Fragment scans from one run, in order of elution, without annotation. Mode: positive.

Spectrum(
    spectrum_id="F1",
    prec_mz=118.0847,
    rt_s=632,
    mz=[93.9444, 94.9426, 112.0320, 118.0839],
    intensity=[2, 3, 3, 100]
)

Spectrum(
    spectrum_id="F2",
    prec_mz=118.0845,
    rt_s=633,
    mz=[76.9274, 78.9815, 94.9484, 118.0848],
    intensity=[8, 1, 4, 100]
)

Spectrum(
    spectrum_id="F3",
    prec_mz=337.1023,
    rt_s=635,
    mz=[114.0910, 170.9578, 203.8764, 214.8658, 221.1111, 223.0618, 242.8495, 248.0943, 263.8872, 269.8887, 270.8886, 281.2766, 308.9049, 313.9103, 313.9728, 337.1064],
    intensity=[9, 10, 8, 8, 6, 6, 9, 10, 5, 8, 5, 8, 8, 9, 12, 100]
)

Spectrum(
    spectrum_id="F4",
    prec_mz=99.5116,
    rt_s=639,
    mz=[87.0061, 88.0056, 97.0081],
    intensity=[18, 16, 100]
)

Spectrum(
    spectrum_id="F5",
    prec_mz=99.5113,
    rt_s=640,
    mz=[78.0367, 88.0212, 96.0016, 97.0089, 97.1302],
    intensity=[9, 9, 12, 100, 5]
)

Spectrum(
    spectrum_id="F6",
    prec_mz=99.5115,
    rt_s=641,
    mz=[88.0021, 89.5032, 97.0080, 99.5118],
    intensity=[16, 21, 31, 100]
)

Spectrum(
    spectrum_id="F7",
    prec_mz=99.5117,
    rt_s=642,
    mz=[82.0282, 83.0322, 88.0041, 88.0235, 97.0071],
    intensity=[16, 14, 34, 15, 100]
)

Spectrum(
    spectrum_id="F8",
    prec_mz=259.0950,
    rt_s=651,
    mz=[170.0731, 190.9422, 192.9314, 201.0445, 202.0249, 205.0469, 213.0451, 227.0063, 227.0660, 228.0785, 229.0486, 230.0528, 231.0968, 232.0670, 234.9401, 235.0841, 243.0604, 243.9207, 244.0679, 252.8627, 252.9420, 259.0965],
    intensity=[5, 5, 4, 13, 4, 21, 4, 4, 9, 9, 20, 13, 4, 5, 20, 5, 10, 5, 8, 4, 10, 100]
)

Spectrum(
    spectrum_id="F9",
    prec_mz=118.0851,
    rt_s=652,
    mz=[76.9307, 118.0842],
    intensity=[4, 100]
)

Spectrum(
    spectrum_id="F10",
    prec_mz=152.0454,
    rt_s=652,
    mz=[84.0811, 109.0055, 110.0940, 121.0589, 133.9281, 152.0456],
    intensity=[15, 8, 10, 10, 8, 100]
)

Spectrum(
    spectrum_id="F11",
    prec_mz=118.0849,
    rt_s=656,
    mz=[94.9420, 118.0860],
    intensity=[13, 100]
)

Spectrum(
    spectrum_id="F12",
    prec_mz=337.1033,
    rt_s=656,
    mz=[80.9461, 121.0413, 149.1240, 151.9751, 160.0312, 250.8535, 253.2235, 256.8110, 264.8641, 290.2384, 306.6645, 306.8966, 308.9113, 309.8959, 312.8633, 330.3862, 330.8525, 331.8705, 335.2047, 337.1029],
    intensity=[10, 16, 7, 10, 13, 10, 15, 6, 6, 7, 11, 9, 11, 14, 5, 9, 11, 10, 15, 100]
)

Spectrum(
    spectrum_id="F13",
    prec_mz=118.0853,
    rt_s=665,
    mz=[107.0181, 118.0843],
    intensity=[6, 100]
)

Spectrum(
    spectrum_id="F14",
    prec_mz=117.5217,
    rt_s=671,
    mz=[76.9356],
    intensity=[100]
)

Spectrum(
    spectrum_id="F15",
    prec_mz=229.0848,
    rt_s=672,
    mz=[105.0311, 111.0793, 125.0709, 133.0618, 142.9903, 152.0588, 153.0506, 163.9654, 170.0696, 175.0396, 181.9760, 186.9774, 187.0439, 187.0985, 189.0515, 191.0904, 203.0725, 213.0541, 214.0581, 229.0822],
    intensity=[4, 8, 4, 8, 5, 5, 4, 5, 7, 4, 6, 6, 4, 7, 7, 4, 5, 8, 8, 100]
)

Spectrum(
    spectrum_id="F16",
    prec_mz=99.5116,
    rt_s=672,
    mz=[88.0051, 96.9934, 97.0102],
    intensity=[73, 89, 100]
)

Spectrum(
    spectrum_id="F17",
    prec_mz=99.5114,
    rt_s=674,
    mz=[84.0007, 88.0033, 92.9395, 92.9656, 97.0071, 97.0604, 98.0045],
    intensity=[26, 60, 11, 10, 100, 21, 19]
)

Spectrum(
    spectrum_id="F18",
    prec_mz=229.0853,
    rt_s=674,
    mz=[95.8862, 129.9364, 135.1128, 144.0562, 144.0804, 144.9908, 155.0818, 158.9170, 159.0762, 171.0996, 175.0398, 180.0676, 185.0496, 186.9830, 187.0304, 200.0429, 213.0531, 214.0510, 216.1147, 223.1445, 227.0693, 229.0863],
    intensity=[5, 3, 5, 7, 4, 8, 5, 5, 5, 6, 4, 4, 6, 4, 8, 4, 17, 3, 5, 4, 3, 100]
)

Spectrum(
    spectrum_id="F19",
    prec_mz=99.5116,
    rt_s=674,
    mz=[88.0037, 97.0098, 97.0267, 98.0074],
    intensity=[42, 100, 26, 74]
)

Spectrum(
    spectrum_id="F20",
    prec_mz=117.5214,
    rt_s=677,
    mz=[76.9333, 94.9409, 112.9495],
    intensity=[43, 100, 51]
)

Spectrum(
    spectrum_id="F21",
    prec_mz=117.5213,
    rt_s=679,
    mz=[76.9314, 114.9370],
    intensity=[100, 51]
)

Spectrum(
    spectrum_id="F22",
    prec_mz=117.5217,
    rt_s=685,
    mz=[76.9319, 94.9404, 104.9374, 113.0289],
    intensity=[90, 56, 46, 100]
)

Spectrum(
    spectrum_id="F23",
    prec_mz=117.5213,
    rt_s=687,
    mz=[106.0169],
    intensity=[100]
)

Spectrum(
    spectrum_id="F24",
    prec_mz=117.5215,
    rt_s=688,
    mz=[75.9475, 76.9324, 115.9604],
    intensity=[52, 100, 93]
)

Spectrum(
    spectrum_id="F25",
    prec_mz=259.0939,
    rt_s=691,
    mz=[171.0798, 201.0546, 202.0821, 203.0688, 205.0550, 205.8846, 214.0503, 215.0372, 215.0677, 216.9263, 217.0475, 218.0130, 226.0597, 227.0650, 228.0735, 229.0471, 230.8855, 231.0977, 241.0781, 243.0437, 253.9081, 259.0965],
    intensity=[8, 7, 7, 8, 14, 6, 8, 8, 6, 9, 8, 7, 7, 13, 7, 34, 8, 6, 6, 9, 13, 100]
)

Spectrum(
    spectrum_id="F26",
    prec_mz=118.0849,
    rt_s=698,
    mz=[76.9320, 78.9285, 88.0093, 94.9621, 115.9637, 118.0847],
    intensity=[4, 8, 4, 4, 6, 100]
)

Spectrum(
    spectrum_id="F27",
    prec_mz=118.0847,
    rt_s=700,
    mz=[74.9283, 76.9211, 94.9436, 118.0846],
    intensity=[6, 4, 4, 100]
)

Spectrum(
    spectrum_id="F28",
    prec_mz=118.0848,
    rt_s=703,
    mz=[104.9371, 113.0130, 118.0853],
    intensity=[5, 6, 100]
)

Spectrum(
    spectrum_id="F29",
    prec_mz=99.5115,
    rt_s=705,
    mz=[82.0646, 88.0023, 97.0095],
    intensity=[17, 100, 80]
)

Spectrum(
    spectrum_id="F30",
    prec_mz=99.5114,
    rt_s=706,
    mz=[78.9977, 88.0040, 96.9930, 97.0092, 98.0060],
    intensity=[12, 17, 14, 100, 30]
)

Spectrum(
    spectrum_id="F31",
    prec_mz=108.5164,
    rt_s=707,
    mz=[86.5062, 98.0110],
    intensity=[100, 84]
)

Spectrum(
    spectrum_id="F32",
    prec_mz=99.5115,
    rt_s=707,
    mz=[91.0020, 97.0098, 97.9973, 99.5114],
    intensity=[27, 73, 20, 100]
)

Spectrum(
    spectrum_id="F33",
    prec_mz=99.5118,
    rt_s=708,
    mz=[88.0028, 90.5050, 95.5122, 97.3292, 98.0079, 99.5121],
    intensity=[25, 25, 23, 13, 27, 100]
)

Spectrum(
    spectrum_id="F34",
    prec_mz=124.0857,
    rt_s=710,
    mz=[83.0583, 124.0857],
    intensity=[1, 100]
)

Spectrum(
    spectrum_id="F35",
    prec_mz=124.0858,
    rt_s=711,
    mz=[115.9610, 124.0855],
    intensity=[3, 100]
)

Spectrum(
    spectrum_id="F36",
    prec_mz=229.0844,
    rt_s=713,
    mz=[101.9631, 116.9438, 119.9752, 120.9710, 146.9559, 155.9738, 160.9660, 163.9657, 170.0683, 173.0901, 175.0325, 176.9764, 181.9805, 184.8861, 185.0640, 201.0863, 213.0545, 214.0604, 229.0871],
    intensity=[9, 7, 7, 10, 10, 9, 8, 10, 7, 5, 24, 9, 11, 11, 7, 6, 16, 13, 100]
)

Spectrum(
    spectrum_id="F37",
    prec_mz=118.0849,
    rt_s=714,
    mz=[76.9315, 83.0134, 93.9446, 118.0848],
    intensity=[4, 5, 5, 100]
)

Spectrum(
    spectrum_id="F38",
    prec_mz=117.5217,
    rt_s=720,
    mz=[76.9317],
    intensity=[100]
)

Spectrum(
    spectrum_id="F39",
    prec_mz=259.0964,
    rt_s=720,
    mz=[128.0598, 148.9785, 189.0569, 189.0896, 201.0569, 203.0359, 205.0456, 213.0532, 217.0951, 219.0675, 227.0659, 228.0720, 229.0430, 234.9049, 234.9328, 236.0111, 238.8826, 244.0723, 257.2679, 259.0943],
    intensity=[7, 5, 5, 7, 7, 13, 6, 10, 7, 6, 5, 6, 19, 4, 11, 5, 7, 10, 6, 100]
)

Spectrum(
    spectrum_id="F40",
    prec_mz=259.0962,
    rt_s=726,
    mz=[160.0398, 171.0813, 175.0872, 180.1019, 190.0538, 201.0569, 205.0515, 210.8875, 213.0518, 226.0584, 227.0615, 228.0750, 229.0510, 230.0531, 241.0965, 243.0600, 244.0705, 244.2548, 259.0929],
    intensity=[13, 11, 12, 17, 12, 13, 30, 8, 15, 15, 31, 16, 81, 7, 19, 27, 25, 6, 100]
)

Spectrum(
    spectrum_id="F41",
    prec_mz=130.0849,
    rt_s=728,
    mz=[87.0872, 104.9738, 111.0195, 112.0564, 120.9595, 130.0837],
    intensity=[59, 61, 100, 28, 25, 75]
)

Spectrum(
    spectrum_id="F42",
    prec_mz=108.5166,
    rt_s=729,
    mz=[86.9986, 98.0123, 99.0126],
    intensity=[24, 100, 64]
)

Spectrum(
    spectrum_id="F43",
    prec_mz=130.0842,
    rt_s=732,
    mz=[84.0795, 85.0856, 97.0107, 100.0114, 106.0200, 111.0166, 115.9629, 120.0276, 120.9711, 130.0860],
    intensity=[20, 20, 62, 26, 31, 24, 27, 21, 22, 100]
)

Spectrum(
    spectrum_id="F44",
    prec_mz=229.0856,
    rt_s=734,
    mz=[116.9679, 129.9529, 142.9846, 144.0625, 145.0889, 163.9480, 175.0349, 184.8835, 186.9742, 189.0492, 201.0867, 201.9731, 204.1341, 204.9850, 213.0558, 213.0841, 214.0580, 229.0845],
    intensity=[5, 4, 5, 5, 4, 5, 9, 13, 7, 5, 9, 6, 5, 3, 15, 2, 6, 100]
)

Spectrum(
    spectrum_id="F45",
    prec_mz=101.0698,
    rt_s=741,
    mz=[94.9429, 98.0061, 101.0693],
    intensity=[3, 13, 100]
)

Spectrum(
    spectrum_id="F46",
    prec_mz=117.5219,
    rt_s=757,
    mz=[75.0514, 76.9337, 94.9420, 104.9323],
    intensity=[90, 100, 71, 81]
)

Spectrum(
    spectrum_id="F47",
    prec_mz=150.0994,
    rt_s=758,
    mz=[82.0651, 83.0616, 88.0752, 109.0706, 112.0304, 148.0833, 150.1001],
    intensity=[12, 24, 16, 14, 11, 11, 100]
)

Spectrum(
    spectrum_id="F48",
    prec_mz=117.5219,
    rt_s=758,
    mz=[76.9313, 93.9530, 104.9402],
    intensity=[80, 100, 60]
)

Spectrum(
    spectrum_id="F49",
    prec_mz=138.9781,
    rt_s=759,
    mz=[99.0526, 110.0686, 111.0907, 116.9714, 120.0784, 125.9590],
    intensity=[79, 46, 62, 71, 87, 100]
)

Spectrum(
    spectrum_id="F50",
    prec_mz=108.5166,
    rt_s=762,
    mz=[86.5056, 96.0084, 99.5119, 108.5206],
    intensity=[88, 58, 100, 62]
)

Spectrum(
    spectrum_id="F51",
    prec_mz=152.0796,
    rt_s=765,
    mz=[82.0617, 84.0426, 109.0763, 123.0868, 134.0699, 152.0789],
    intensity=[11, 19, 30, 21, 19, 100]
)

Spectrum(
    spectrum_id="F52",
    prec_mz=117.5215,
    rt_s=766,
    mz=[76.9326, 84.9447, 94.9409, 104.9352],
    intensity=[47, 44, 100, 98]
)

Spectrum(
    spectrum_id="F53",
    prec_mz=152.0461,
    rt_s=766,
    mz=[85.0394, 109.0749, 110.0088, 110.0615, 111.0488, 116.9756, 118.9655, 124.0636, 124.0870, 125.0861, 136.1013, 152.0470],
    intensity=[18, 13, 16, 43, 30, 14, 22, 20, 32, 30, 30, 100]
)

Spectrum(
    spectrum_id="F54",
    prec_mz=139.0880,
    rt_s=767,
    mz=[81.0431, 96.9423, 116.9684, 121.9647, 122.0651, 123.0740],
    intensity=[37, 30, 100, 39, 30, 31]
)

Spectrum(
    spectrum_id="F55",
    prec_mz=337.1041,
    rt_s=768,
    mz=[116.9911, 153.0650, 155.1462, 162.9021, 181.1594, 196.8663, 235.1526, 237.1379, 241.9174, 247.0615, 250.1089, 296.3264, 299.0769, 306.8616, 306.8943, 313.0815, 321.3181, 332.9301, 334.9155, 335.1811, 337.1070],
    intensity=[11, 12, 13, 13, 15, 8, 12, 8, 8, 12, 6, 9, 11, 10, 8, 12, 8, 12, 16, 13, 100]
)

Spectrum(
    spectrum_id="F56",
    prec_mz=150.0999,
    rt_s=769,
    mz=[83.0601, 107.0594, 110.0821, 133.0771, 150.1016],
    intensity=[15, 36, 39, 19, 100]
)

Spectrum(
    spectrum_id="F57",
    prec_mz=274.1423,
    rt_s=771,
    mz=[82.9423, 107.9706, 149.1280, 172.0762, 189.0510, 191.8999, 202.0825, 212.2386, 224.1034, 226.0871, 230.2130, 233.0765, 234.1192, 234.2257, 251.8615, 256.1150, 256.1380, 257.1303, 274.1442],
    intensity=[13, 24, 11, 26, 14, 11, 18, 13, 11, 13, 11, 7, 12, 13, 19, 13, 24, 13, 100]
)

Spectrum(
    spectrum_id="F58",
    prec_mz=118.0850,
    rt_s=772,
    mz=[116.9705, 117.0705, 117.9612, 117.9797, 118.0831, 118.1256],
    intensity=[29, 14, 6, 9, 100, 8]
)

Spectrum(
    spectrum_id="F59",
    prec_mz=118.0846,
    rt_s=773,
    mz=[94.9411, 100.0348, 118.0844],
    intensity=[4, 4, 100]
)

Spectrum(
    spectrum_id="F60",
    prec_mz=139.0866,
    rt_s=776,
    mz=[98.0573, 111.0913, 116.9729, 123.0688],
    intensity=[100, 47, 75, 35]
)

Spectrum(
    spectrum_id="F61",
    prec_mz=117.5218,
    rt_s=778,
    mz=[116.9684, 117.0710, 117.1052, 117.9567, 117.9748],
    intensity=[100, 48, 28, 69, 17]
)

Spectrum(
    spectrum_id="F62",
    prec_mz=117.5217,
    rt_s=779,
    mz=[76.9318, 94.9422, 104.0159],
    intensity=[55, 100, 87]
)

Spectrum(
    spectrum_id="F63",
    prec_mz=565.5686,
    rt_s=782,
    mz=[184.8889, 190.9039, 273.0520, 281.2950, 282.2335, 282.2787, 283.2286, 283.2810, 299.3041, 300.3110, 309.3260, 310.3094, 311.3122, 323.0818, 327.3341, 328.2124, 328.3280, 394.6846, 408.7122, 436.9942, 503.5969, 565.5663],
    intensity=[5, 4, 2, 16, 2, 77, 2, 18, 14, 7, 12, 68, 11, 3, 14, 2, 4, 2, 2, 3, 3, 100]
)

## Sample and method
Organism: Citrus sinensis
Instrument: maXis 4G
Study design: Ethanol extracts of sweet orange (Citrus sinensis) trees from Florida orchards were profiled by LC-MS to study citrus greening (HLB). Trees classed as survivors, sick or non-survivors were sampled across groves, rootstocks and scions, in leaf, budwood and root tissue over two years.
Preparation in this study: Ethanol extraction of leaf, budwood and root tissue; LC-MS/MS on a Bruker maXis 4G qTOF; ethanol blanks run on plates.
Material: Leaf
Genotype: rootstock Cleopatra Mandarin
Extract: ethanol
Strain: Temple scion
Disease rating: 3
Setting: orchard grove
Dataset: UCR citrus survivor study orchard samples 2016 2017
